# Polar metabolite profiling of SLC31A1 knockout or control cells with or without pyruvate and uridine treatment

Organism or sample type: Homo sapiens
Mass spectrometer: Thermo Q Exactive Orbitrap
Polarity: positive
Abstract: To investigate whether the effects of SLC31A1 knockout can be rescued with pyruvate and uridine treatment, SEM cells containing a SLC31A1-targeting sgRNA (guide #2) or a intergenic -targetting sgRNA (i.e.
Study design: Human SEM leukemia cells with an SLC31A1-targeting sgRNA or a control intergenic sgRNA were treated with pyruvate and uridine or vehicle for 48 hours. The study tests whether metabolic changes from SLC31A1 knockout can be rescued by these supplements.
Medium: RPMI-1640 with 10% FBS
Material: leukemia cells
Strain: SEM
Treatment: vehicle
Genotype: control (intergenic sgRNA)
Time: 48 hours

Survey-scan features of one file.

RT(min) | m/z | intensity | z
13.36 | 388.022 | 4.3e4 | -
13.36 | 407.053 | 3.9e4 | 1
13.36 | 681.095 | 3.8e4 | -
13.36 | 426.050 | 3.2e4 | -
13.36 | 222.040 | 3.1e4 | -
13.36 | 129.018 | 2.9e4 | -
13.39 | 382.014 | 4.2e4 | -
13.39 | 464.003 | 2.6e4 | -
13.39 | 461.053 | 2.6e4 | -
13.41 | 203.103 | 1.8e5 | 1
13.47 | 481.081 | 7.0e4 | -
13.47 | 438.086 | 2.8e4 | -
13.49 | 443.094 | 4.1e4 | -
13.49 | 142.123 | 2.8e4 | -
13.49 | 443.042 | 2.7e4 | -
13.54 | 246.181 | 1.3e5 | 1
13.57 | 988.878 | 3.1e4 | -
13.60 | 90.094 | 3.4e4 | -
13.62 | 154.124 | 9.5e4 | -
13.62 | 828.252 | 2.5e4 | -
13.67 | 371.021 | 1.4e5 | 1
13.67 | 349.039 | 8.4e4 | -
13.67 | 393.003 | 5.2e4 | -
13.67 | 412.071 | 5.1e4 | -
13.67 | 136.100 | 4.9e4 | -
13.67 | 199.091 | 4.2e4 | -
13.67 | 137.116 | 3.9e4 | -
13.67 | 709.786 | 3.5e4 | -
13.67 | 331.029 | 2.6e4 | -
13.70 | 366.065 | 3.4e5 | 1
13.70 | 386.995 | 4.0e4 | -
13.70 | 394.096 | 3.1e4 | -
13.70 | 84.081 | 3.0e4 | -
13.70 | 432.097 | 2.7e4 | -
13.75 | 145.170 | 2.7e4 | -
13.85 | 779.421 | 5.9e4 | -
13.88 | 714.638 | 6.7e4 | -
13.88 | 714.555 | 5.1e4 | 3
13.88 | 779.330 | 4.6e4 | -
13.88 | 401.031 | 4.3e4 | -
13.88 | 396.075 | 3.4e4 | -
13.91 | 343.026 | 7.3e4 | -
13.91 | 560.106 | 6.3e4 | -
13.91 | 714.804 | 5.7e4 | -
13.91 | 321.044 | 4.7e4 | -
13.93 | 779.694 | 4.3e4 | -
13.96 | 70.065 | 1.4e5 | -
13.96 | 281.029 | 3.8e4 | -
13.96 | 159.113 | 3.2e4 | -
13.98 | 138.105 | 6.6e4 | -
13.98 | 186.197 | 4.8e4 | -
13.98 | 779.876 | 4.7e4 | -
13.98 | 185.117 | 4.2e4 | -
13.98 | 208.154 | 4.1e4 | -
13.98 | 195.076 | 2.6e4 | -
14.01 | 175.125 | 2.0e5 | -
14.01 | 714.972 | 5.1e4 | -
14.01 | 175.104 | 3.4e4 | -
14.01 | 331.001 | 3.0e4 | -
14.01 | 478.081 | 2.9e4 | -
14.03 | 779.511 | 6.5e4 | -
14.03 | 714.721 | 6.3e4 | -
14.03 | 627.116 | 4.3e4 | -
14.03 | 779.420 | 3.7e4 | -
14.03 | 228.232 | 3.6e4 | -
14.03 | 151.087 | 2.9e4 | -
14.06 | 175.127 | 2.6e5 | -
14.06 | 70.065 | 2.5e5 | -
14.06 | 219.083 | 1.5e5 | -
14.06 | 175.131 | 6.4e4 | -
14.06 | 779.603 | 6.1e4 | -
14.06 | 75.075 | 5.5e4 | -
14.06 | 124.041 | 3.9e4 | -
14.06 | 213.075 | 3.6e4 | -
14.06 | 198.104 | 3.6e4 | -
14.06 | 460.203 | 3.0e4 | -
14.06 | 207.124 | 2.9e4 | -
14.06 | 131.129 | 2.8e4 | -
14.06 | 371.211 | 2.6e4 | -
14.06 | 952.402 | 2.6e4 | -
14.08 | 130.097 | 3.7e5 | -
14.08 | 116.071 | 1.2e5 | -
14.08 | 253.096 | 9.0e4 | -
14.08 | 157.108 | 7.3e4 | -
14.08 | 190.050 | 6.8e4 | -
14.08 | 73.063 | 4.2e4 | -
14.08 | 74.023 | 4.2e4 | -
14.08 | 235.056 | 3.4e4 | -
14.08 | 200.165 | 3.3e4 | -
14.08 | 152.071 | 3.2e4 | -
14.08 | 168.085 | 3.1e4 | -
14.08 | 484.092 | 3.0e4 | -
14.08 | 116.107 | 3.0e4 | -
14.08 | 206.067 | 2.6e4 | -
14.11 | 175.111 | 2.9e5 | -
14.11 | 184.130 | 1.6e5 | -
14.11 | 175.060 | 5.8e4 | -
14.11 | 857.562 | 5.1e4 | -
14.11 | 714.471 | 3.2e4 | -
14.14 | 175.056 | 1.2e5 | -
14.14 | 167.104 | 9.3e4 | -
14.14 | 175.106 | 9.2e4 | -
14.14 | 238.115 | 6.1e4 | -
14.14 | 218.186 | 5.8e4 | -
14.14 | 219.109 | 5.6e4 | -
14.14 | 175.133 | 5.5e4 | -
14.14 | 179.090 | 5.3e4 | -
14.14 | 391.051 | 4.4e4 | -
14.14 | 237.081 | 4.0e4 | -
14.14 | 175.102 | 3.6e4 | -
14.14 | 87.079 | 3.4e4 | -
14.14 | 186.149 | 2.7e4 | -
14.16 | 175.113 | 3.3e5 | -
14.16 | 138.105 | 1.0e5 | -
14.16 | 185.120 | 9.0e4 | -
14.16 | 187.131 | 5.4e4 | -
14.16 | 452.321 | 4.2e4 | -
14.16 | 214.180 | 3.9e4 | -
14.19 | 207.109 | 1.4e5 | -
14.19 | 185.118 | 7.9e4 | -
14.19 | 75.075 | 5.9e4 | -
14.19 | 229.091 | 4.0e4 | -
14.19 | 248.123 | 3.4e4 | -
14.19 | 175.144 | 3.3e4 | -
14.19 | 177.126 | 3.0e4 | -
14.19 | 185.194 | 3.0e4 | -
14.19 | 122.084 | 2.8e4 | -
14.19 | 175.095 | 2.7e4 | -
14.19 | 136.112 | 2.6e4 | -
14.21 | 175.109 | 1.2e5 | -
14.21 | 185.135 | 6.5e4 | -
14.21 | 115.050 | 2.9e4 | -
14.24 | 83.060 | 3.7e5 | -
14.24 | 185.060 | 2.9e4 | -
14.24 | 436.340 | 2.8e4 | -
14.26 | 212.212 | 6.2e4 | -
14.26 | 714.638 | 4.2e4 | -
14.26 | 857.461 | 3.8e4 | -
14.26 | 185.165 | 3.2e4 | -
14.29 | 521.063 | 1.1e5 | 1
14.29 | 163.071 | 5.9e4 | -
14.29 | 154.044 | 5.8e4 | -
14.29 | 241.155 | 4.6e4 | -
14.29 | 290.269 | 3.6e4 | -
14.29 | 543.046 | 2.9e4 | -
14.32 | 175.127 | 1.5e5 | -
14.32 | 311.178 | 4.6e4 | -
14.32 | 175.182 | 3.8e4 | -
14.32 | 256.175 | 3.0e4 | -
14.32 | 198.185 | 2.6e4 | -
14.34 | 229.199 | 4.4e4 | -
14.34 | 709.786 | 3.8e4 | -
14.34 | 198.149 | 3.1e4 | -
14.37 | 526.103 | 7.0e4 | -
14.37 | 222.112 | 3.0e4 | -
14.37 | 828.252 | 2.9e4 | -
14.45 | 128.953 | 2.3e5 | -
14.45 | 175.059 | 2.8e4 | -
14.50 | 118.086 | 3.4e5 | -
14.50 | 189.135 | 9.5e4 | -
14.50 | 827.917 | 3.4e4 | -
14.52 | 419.061 | 3.7e4 | -
14.55 | 531.059 | 3.9e4 | -
14.58 | 83.060 | 3.1e5 | -
14.63 | 456.937 | 1.2e5 | 1
14.63 | 202.180 | 4.7e4 | -
14.68 | 714.722 | 3.0e4 | -
14.70 | 472.911 | 2.5e4 | -
14.73 | 289.248 | 3.5e4 | -
14.73 | 190.119 | 2.8e4 | -
14.83 | 257.933 | 7.3e4 | -
14.83 | 221.003 | 2.9e4 | -
14.99 | 152.047 | 1.7e5 | -
14.99 | 505.063 | 4.6e4 | -
15.04 | 710.216 | 4.0e4 | -
15.09 | 552.101 | 2.8e4 | -
15.12 | 168.123 | 2.7e4 | -
15.12 | 188.129 | 2.7e4 | -
15.14 | 798.992 | 5.2e4 | 1
15.17 | 498.109 | 6.5e4 | 1
15.20 | 220.925 | 2.9e4 | -
15.22 | 172.133 | 1.1e5 | -
15.27 | 709.786 | 3.8e4 | -
15.30 | 118.086 | 3.5e5 | -
15.33 | 273.254 | 2.8e4 | -
15.48 | 83.060 | 2.7e5 | -
15.48 | 294.227 | 3.4e4 | -
15.53 | 828.085 | 2.9e4 | -
15.64 | 128.954 | 2.6e5 | -
15.69 | 828.251 | 4.0e4 | -
15.82 | 128.953 | 2.7e5 | -
15.84 | 83.060 | 2.6e5 | -
15.87 | 141.051 | 4.6e4 | -
15.89 | 206.113 | 4.5e4 | -
15.92 | 236.124 | 2.8e4 | -
16.00 | 118.086 | 3.2e5 | -
16.02 | 552.101 | 4.7e4 | -
16.10 | 128.953 | 3.1e5 | -
16.10 | 334.960 | 2.9e4 | -
16.21 | 83.060 | 3.0e5 | -
